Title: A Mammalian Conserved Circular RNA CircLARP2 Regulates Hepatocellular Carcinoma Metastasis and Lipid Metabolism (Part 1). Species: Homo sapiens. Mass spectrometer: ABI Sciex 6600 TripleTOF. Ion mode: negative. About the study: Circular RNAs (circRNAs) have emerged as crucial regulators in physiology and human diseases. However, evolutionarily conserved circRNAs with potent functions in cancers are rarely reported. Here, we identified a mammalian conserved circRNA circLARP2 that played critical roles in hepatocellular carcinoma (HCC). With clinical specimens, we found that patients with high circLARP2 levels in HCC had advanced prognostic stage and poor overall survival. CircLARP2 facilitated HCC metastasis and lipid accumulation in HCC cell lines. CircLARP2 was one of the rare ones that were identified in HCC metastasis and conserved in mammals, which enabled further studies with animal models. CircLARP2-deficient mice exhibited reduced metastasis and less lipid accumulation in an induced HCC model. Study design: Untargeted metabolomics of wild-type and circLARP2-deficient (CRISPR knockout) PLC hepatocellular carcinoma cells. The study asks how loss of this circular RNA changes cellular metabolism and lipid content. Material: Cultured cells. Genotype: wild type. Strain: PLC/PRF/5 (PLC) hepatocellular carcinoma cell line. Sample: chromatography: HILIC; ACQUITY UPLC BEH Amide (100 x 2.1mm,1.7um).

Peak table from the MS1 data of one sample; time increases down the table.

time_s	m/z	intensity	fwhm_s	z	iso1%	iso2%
68	301.160	7.2e5	7	1	13	5
68	267.173	2.4e5	7	-	-	-
68	390.242	1.4e5	7	-	-	-
69	341.147	3.1e5	5	1	16	-
69	247.077	1.9e5	5	-	-	-
69	277.185	1.4e5	11	1	15	-
69	387.153	1.1e5	5	-	-	-
70	462.882	1.0e5	29	-	-	-
71	309.175	9.2e5	9	1	16	70
71	666.063	1.5e5	13	-	-	-
73	619.292	4.9e5	10	1	29	-
73	264.068	2.0e5	13	-	-	-
75	353.202	4.9e5	9	1	20	-
75	434.239	2.4e5	8	1	26	-
75	315.176	1.8e5	8	1	12	-
75	268.099	1.3e5	9	1	19	-
75	360.223	9.8e4	9	1	30	-
76	555.275	2.3e5	9	1	36	-
77	329.156	2.0e5	7	1	22	-
78	397.228	3.1e5	9	1	18	-
78	410.239	1.5e5	10	1	32	-
78	398.268	1.4e5	8	-	-	-
78	441.254	1.3e5	9	1	20	-
79	277.146	1.2e6	7	1	19	-
79	586.318	3.1e5	9	1	38	-
79	345.133	2.5e5	7	-	-	-
79	386.239	1.8e5	8	-	-	-
80	498.265	4.3e5	7	1	29	-
80	431.318	9.8e4	8	-	-	-
81	325.186	9.1e5	10	1	22	-
81	361.168	1.9e5	9	1	18	-
81	526.260	1.9e5	9	1	29	-
81	291.201	1.6e5	14	-	-	-
81	343.172	1.2e5	9	1	37	-
81	393.173	1.0e5	7	-	-	-
82	427.287	2.3e5	9	1	30	-
82	304.045	1.9e5	6	-	-	-
82	562.318	1.0e5	10	-	-	-
83	416.303	9.9e4	9	-	-	-
84	512.301	6.9e5	9	1	37	-
84	452.280	2.8e5	8	1	32	-
84	227.202	1.7e5	8	-	-	-
84	540.296	1.5e5	8	-	-	-
84	396.144	1.0e5	10	-	-	-
85	640.328	4.3e5	7	1	41	17
85	248.166	2.3e5	8	-	-	-
85	305.217	2.3e5	14	-	-	-
85	748.308	2.0e5	7	1	56	-
85	367.217	1.4e5	7	-	-	-
85	602.305	1.3e5	7	-	-	-
85	421.238	1.0e5	8	-	-	-
86	552.312	1.2e6	8	1	30	7
86	621.307	6.0e5	10	1	30	-
86	680.321	4.9e5	8	1	34	-
86	609.403	1.9e5	5	-	-	-
86	810.276	1.2e5	6	-	-	-
86	424.248	1.2e5	6	-	-	-
86	269.213	1.2e5	13	-	-	-
86	816.296	1.1e5	7	-	-	-
87	253.218	3.7e5	9	-	-	-
87	728.243	1.8e5	8	-	-	-
87	262.146	1.4e5	7	-	-	-
87	742.286	1.4e5	9	-	-	-
87	329.032	1.3e5	145	-	-	-
87	506.291	1.3e5	6	-	-	-
87	378.287	1.3e5	8	-	-	-
87	736.264	9.6e4	10	-	-	-
89	566.312	3.7e5	9	1	30	-
89	327.234	2.7e5	8	-	-	-
89	674.293	2.1e5	9	1	29	-
89	224.804	1.4e5	49	-	-	-
89	496.306	1.3e5	8	-	-	-
89	584.237	9.7e4	9	-	-	-
90	592.268	9.2e5	9	1	35	-
90	606.305	4.5e5	10	1	32	-
90	571.291	2.8e5	10	-	-	-
90	654.238	2.7e5	8	1	28	-
90	582.239	2.1e5	8	-	-	-
90	682.234	1.6e5	5	-	-	-
90	722.225	1.5e5	9	-	-	-
90	381.314	1.2e5	8	-	-	-
90	796.229	9.8e4	8	-	-	-
90	668.276	9.6e4	12	-	-	-
91	337.207	8.8e5	9	1	17	-
91	528.310	5.2e5	9	1	29	-
91	478.260	4.0e5	8	1	25	-
91	362.238	4.0e5	8	-	-	-
91	620.263	3.5e5	8	-	-	-
91	616.328	3.1e5	10	1	37	-
91	660.256	2.7e5	9	1	44	-
91	221.155	1.9e5	8	-	-	-
91	518.252	1.7e5	10	-	-	-
91	688.251	1.4e5	6	-	-	-
91	724.309	1.2e5	9	-	-	-
91	750.221	1.1e5	9	-	-	-
91	596.404	1.0e5	5	-	-	-
92	450.264	1.2e6	9	1	28	-
92	339.201	1.0e6	10	1	21	-
92	539.250	1.6e5	7	-	-	-
92	556.328	1.2e5	8	-	-	-
92	790.214	1.1e5	9	-	-	-
92	365.238	9.9e4	8	-	-	-
93	656.320	2.4e5	9	-	-	-
93	682.336	1.9e5	10	-	-	-
93	665.295	1.1e5	10	-	-	-
94	504.311	5.4e5	8	1	22	-
94	568.268	4.6e5	9	1	36	-
94	554.327	3.2e5	9	-	-	-
94	522.286	3.2e5	11	1	34	-
94	596.263	2.1e5	8	-	-	-
94	303.234	1.8e5	9	-	-	-
94	632.321	1.7e5	9	-	-	-
94	483.275	1.6e5	12	-	-	-
94	456.242	1.4e5	8	-	-	-
94	698.227	1.2e5	6	-	-	-
94	630.238	1.1e5	9	-	-	-
94	658.234	9.9e4	5	-	-	-
95	381.233	5.8e5	9	1	21	-
95	636.256	2.2e5	9	-	-	-
95	592.328	1.3e5	7	-	-	-
95	343.207	1.2e5	6	-	-	-
95	319.232	9.8e4	10	-	-	-
96	407.329	1.3e5	7	-	-	-
96	466.295	1.1e5	7	-	-	-
96	544.268	1.1e5	12	-	-	-
96	248.910	1.0e5	36	-	-	-
97	509.290	9.1e5	11	1	25	-
97	250.146	2.7e5	6	-	-	-
97	526.317	2.6e5	9	1	31	-
97	623.323	2.3e5	15	-	-	-
97	408.254	1.7e5	10	1	34	-
97	294.886	1.5e5	44	-	-	-
97	594.283	1.5e5	8	-	-	-
97	577.278	1.1e5	10	-	-	-
98	526.296	8.7e5	10	1	38	-
98	554.291	4.0e5	9	1	36	-
99	476.280	4.4e5	11	1	24	-
100	492.312	2.1e5	10	1	30	-
100	425.259	2.1e5	10	1	28	-
100	504.276	1.4e5	9	-	-	-
102	552.333	6.2e5	11	1	31	-
102	284.224	2.5e5	7	1	27	-
102	450.301	1.2e5	12	1	24	-
102	469.286	1.1e5	9	1	31	-
103	590.349	6.5e5	14	1	37	9
103	249.150	5.5e5	7	1	13	-
103	510.322	2.7e5	11	1	36	-
103	582.883	1.1e5	26	-	-	-
104	530.326	1.7e5	13	1	36	-
104	482.879	1.0e5	21	-	-	-
104	658.336	1.0e5	11	-	-	-
106	473.285	9.2e5	10	1	31	-
106	464.280	1.9e5	11	1	30	-
107	321.212	4.2e5	8	1	18	-
107	808.458	1.3e5	14	1	74	-
108	529.222	2.5e5	9	1	47	-
108	552.311	1.3e5	11	-	-	-
109	423.253	2.9e5	10	-	-	-
109	493.245	1.7e5	12	1	38	-
109	508.307	1.1e5	10	-	-	-
110	539.250	6.1e5	8	-	-	-
110	502.296	4.6e5	16	1	27	-
110	347.228	1.3e5	10	-	-	-
110	557.323	1.3e5	14	-	-	-
110	357.223	1.1e5	5	-	-	-
111	255.234	1.2e6	9	1	14	-
111	347.173	7.9e5	7	1	20	-
111	568.327	5.0e5	9	1	35	-
111	529.283	4.7e5	11	1	45	-
111	444.335	3.5e5	9	1	36	-
111	417.136	2.9e5	7	1	28	-
111	301.167	2.9e5	8	-	-	-
111	446.090	1.9e5	7	-	-	-
111	436.061	1.4e5	8	-	-	-
111	391.137	1.2e5	7	-	-	-
111	666.278	1.1e5	10	-	-	-
112	670.291	3.4e5	8	1	38	-
112	449.269	3.1e5	11	1	28	-
112	744.296	2.6e5	10	1	44	-
112	422.269	2.2e5	13	-	-	-
112	1035.667	1.9e5	7	-	-	-
112	512.322	1.1e5	10	-	-	-
113	676.308	6.3e5	9	1	28	-
113	383.329	3.7e5	8	1	25	-
113	738.279	2.9e5	9	1	34	-
113	806.266	2.6e5	10	1	46	-
113	530.305	2.1e5	4	-	-	-
113	616.364	1.8e5	12	-	-	-
113	406.253	1.6e5	7	-	-	-
113	874.255	1.5e5	9	1	36	-
113	1103.655	1.4e5	5	-	-	-
113	598.292	1.3e5	7	-	-	-
113	1129.670	1.3e5	9	-	-	-
113	812.283	1.3e5	9	-	-	-
113	942.242	1.0e5	9	-	-	-
114	416.282	6.2e5	8	1	30	-
115	594.343	1.1e6	9	1	36	7
115	1061.682	2.8e5	8	1	55	-
115	534.322	2.3e5	9	1	36	-
115	973.629	1.2e5	9	-	-	-
